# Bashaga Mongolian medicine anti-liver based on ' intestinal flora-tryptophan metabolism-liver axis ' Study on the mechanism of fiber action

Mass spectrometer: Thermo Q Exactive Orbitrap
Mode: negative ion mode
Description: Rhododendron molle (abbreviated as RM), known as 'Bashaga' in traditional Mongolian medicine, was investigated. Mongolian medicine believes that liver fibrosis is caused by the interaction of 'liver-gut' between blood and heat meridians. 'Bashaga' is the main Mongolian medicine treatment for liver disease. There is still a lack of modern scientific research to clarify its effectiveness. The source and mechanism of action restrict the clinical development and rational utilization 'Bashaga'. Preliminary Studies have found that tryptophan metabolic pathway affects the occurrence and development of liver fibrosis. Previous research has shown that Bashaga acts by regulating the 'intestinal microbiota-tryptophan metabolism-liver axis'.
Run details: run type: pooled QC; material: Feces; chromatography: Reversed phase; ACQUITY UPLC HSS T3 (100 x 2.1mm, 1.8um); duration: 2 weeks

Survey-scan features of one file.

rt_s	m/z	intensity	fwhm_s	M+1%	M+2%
387	275.906	4.9e4	13	-	-
387	363.876	4.5e4	26	-	-
387	586.210	4.3e4	11	-	-
387	264.874	4.2e4	28	-	-
387	482.293	4.1e4	11	-	-
387	257.212	3.7e4	24	-	-
387	125.898	3.7e4	33	-	-
387	508.256	3.6e4	13	-	-
387	353.234	3.5e4	7	-	-
387	340.855	3.4e4	26	-	-
387	337.877	2.9e4	26	-	-
390	149.912	2.8e5	89	-	-
390	144.922	2.5e5	30	-	-
390	445.296	1.7e5	11	-	-
390	487.343	1.4e5	15	38	-
390	320.886	1.0e5	89	-	-
390	482.252	1.0e5	9	-	-
390	207.836	8.6e4	69	-	-
390	411.215	8.1e4	11	-	-
390	584.213	8.1e4	11	-	-
390	125.872	6.6e4	9	-	-
390	539.359	5.6e4	20	-	-
390	221.842	5.2e4	15	-	-
390	611.230	4.7e4	15	-	-
390	197.798	4.3e4	37	-	-
390	127.869	4.3e4	41	-	-
390	215.868	4.3e4	28	-	-
390	243.755	2.5e4	56	-	-
390	325.166	2.5e4	15	-	-
390	461.291	2.4e4	11	-	-
392	497.294	1.5e5	20	30	-
392	621.400	1.2e5	9	-	-
392	249.849	5.7e4	59	-	-
392	760.388	5.1e4	9	-	-
392	556.349	4.7e4	11	-	-
392	188.912	3.4e4	20	-	-
392	205.923	2.6e4	33	-	-
394	100.932	1.4e5	30	-	-
394	187.928	8.0e4	48	-	-
394	501.258	6.1e4	17	-	-
394	608.218	5.6e4	15	-	-
394	145.922	4.2e4	17	-	-
394	132.922	3.9e4	33	-	-
394	234.158	3.7e4	33	-	-
394	252.916	3.7e4	82	-	-
396	239.903	3.3e5	89	-	-
396	684.117	2.1e5	9	27	-
396	144.942	2.0e5	72	-	-
396	241.216	1.8e5	11	-	-
396	581.169	1.8e5	11	-	-
396	493.354	1.8e5	11	36	-
396	509.296	1.7e5	24	32	-
396	899.513	1.6e5	6	-	-
396	353.849	1.4e5	61	-	-
396	500.278	1.4e5	9	-	-
396	240.902	1.4e5	87	-	-
396	555.177	1.4e5	20	-	-
396	171.019	1.3e5	227	-	-
396	606.173	1.3e5	9	26	-
396	579.191	1.1e5	11	-	-
396	584.193	1.0e5	13	-	-
396	391.216	1.0e5	9	-	-
396	263.165	1.0e5	7	-	-
396	536.192	9.9e4	9	-	-
396	568.220	9.9e4	9	-	-
396	200.805	9.2e4	28	-	-
396	259.816	8.5e4	67	-	-
396	574.237	7.5e4	6	-	-
396	517.316	7.3e4	13	-	-
396	147.938	7.2e4	17	-	-
396	591.228	6.2e4	11	-	-
396	288.122	5.9e4	15	-	-
396	685.364	5.7e4	11	-	-
396	438.509	5.5e4	6	-	-
396	109.565	5.5e4	17	-	-
396	550.239	5.3e4	6	-	-
396	251.846	5.1e4	17	-	-
396	528.158	4.5e4	20	-	-
396	148.942	4.3e4	13	-	-
396	279.848	4.2e4	30	-	-
398	641.463	4.0e5	33	41	12
398	103.919	3.1e5	89	-	-
398	473.364	2.8e5	9	-	-
398	323.223	1.9e5	9	-	-
398	345.210	1.7e5	9	-	-
398	614.331	1.5e5	13	-	-
398	537.289	1.5e5	9	-	-
398	501.322	7.3e4	15	-	-
398	371.190	7.0e4	9	-	-
398	487.307	6.8e4	11	-	-
398	489.359	4.3e4	22	-	-
398	543.258	3.9e4	13	-	-
398	478.362	3.3e4	24	-	-
398	492.341	2.8e4	17	-	-
400	307.856	4.7e5	87	-	-
400	453.301	3.9e5	7	-	-
400	415.270	2.1e5	11	20	-
400	262.858	1.9e5	85	-	-
400	257.819	1.8e5	67	-	-
400	447.312	1.6e5	11	-	-
400	723.380	1.5e5	9	-	-
400	314.817	9.9e4	76	-	-
400	297.733	5.6e4	20	-	-
400	299.824	4.1e4	24	-	-
400	515.774	3.8e4	13	-	-
400	496.337	3.3e4	9	-	-
400	195.901	3.3e4	24	-	-
400	113.925	3.1e4	26	-	-
400	295.736	3.0e4	11	-	-
400	232.858	2.5e4	15	-	-
400	158.846	2.4e4	26	-	-
400	268.825	2.4e4	31	-	-
403	324.846	4.1e5	69	-	-
403	433.296	2.9e5	9	-	-
403	526.315	2.9e5	9	-	-
403	588.331	2.5e5	15	-	-
403	579.226	1.6e5	11	-	-
403	515.305	1.6e5	15	-	-
403	498.784	1.1e5	41	-	-
403	511.274	6.2e4	17	-	-
403	322.851	5.7e4	61	-	-
403	218.868	5.0e4	9	-	-
403	280.869	4.8e4	11	-	-
403	321.872	4.5e4	26	-	-
403	465.322	2.9e4	15	-	-
403	163.846	2.4e4	17	-	-
405	285.207	3.2e5	9	-	-
405	231.931	3.0e5	215	-	-
405	485.327	2.3e5	9	-	-
405	187.941	2.1e5	204	-	-
405	146.922	1.1e5	85	-	-
405	347.223	1.0e5	15	-	-
405	576.204	7.8e4	17	-	-
405	529.248	5.1e4	9	-	-
405	155.896	4.9e4	48	-	-
405	182.918	4.3e4	22	-	-
405	355.250	4.0e4	17	-	-
405	310.864	3.0e4	37	-	-
405	225.909	2.6e4	17	-	-
407	536.207	4.1e5	9	-	-
407	457.332	3.9e5	9	31	-
407	532.214	2.7e5	9	-	-
407	434.267	2.1e5	11	-	-
407	603.262	1.5e5	11	-	-
407	216.013	1.2e5	322	-	-
407	521.294	1.2e5	17	-	-
407	224.803	9.4e4	9	-	-
407	524.278	8.9e4	15	-	-
407	159.886	8.8e4	13	-	-
407	385.223	6.8e4	9	-	-
409	508.200	3.9e5	9	-	-
409	534.192	3.7e5	11	38	-
409	537.215	3.7e5	9	-	-
409	489.215	3.2e5	6	-	-
409	539.216	2.9e5	9	-	-
409	559.197	2.8e5	9	-	-
409	449.327	2.6e5	13	24	-
409	449.244	2.3e5	13	-	-
409	500.279	2.0e5	9	35	-
409	654.130	1.7e5	6	-	-
409	375.179	1.5e5	9	-	-
409	582.334	1.2e5	9	-	-
409	521.243	1.2e5	9	-	-
409	479.247	1.1e5	9	-	-
409	475.247	7.8e4	11	-	-
409	639.143	6.6e4	9	-	-
409	117.018	3.2e4	26	-	-
409	357.228	2.6e4	26	-	-
411	476.263	3.5e5	9	-	-
411	523.310	3.2e5	13	31	-
411	313.238	3.0e5	13	16	-
411	468.033	2.8e5	9	-	-
411	392.169	2.7e5	9	-	-
411	552.127	2.6e5	13	-	-
411	470.030	2.5e5	7	-	-
411	516.150	2.5e5	9	-	-
411	407.116	2.2e5	9	-	-
411	643.323	2.0e5	13	-	-
411	459.348	2.0e5	9	-	-
411	518.147	1.8e5	11	-	-
411	515.359	1.4e5	13	-	-
411	164.835	1.4e5	15	-	-
411	527.260	1.4e5	11	-	-
411	612.330	1.1e5	17	-	-
411	626.332	1.1e5	6	-	-
411	337.206	1.0e5	11	-	-
411	616.304	6.9e4	9	-	-
413	160.841	5.2e5	24	-	-
413	193.815	4.3e5	20	-	-
413	425.246	4.2e5	7	-	-
413	435.275	4.0e5	9	-	-
413	457.257	3.8e5	7	-	-
413	554.302	3.8e5	7	-	-
413	277.181	2.9e5	7	-	-
413	482.252	2.7e5	13	-	-
413	504.309	2.5e5	7	41	-
413	632.318	1.7e5	9	-	-
413	636.260	1.3e5	7	-	-
413	556.299	1.1e5	7	-	-
413	177.844	8.0e4	15	-	-
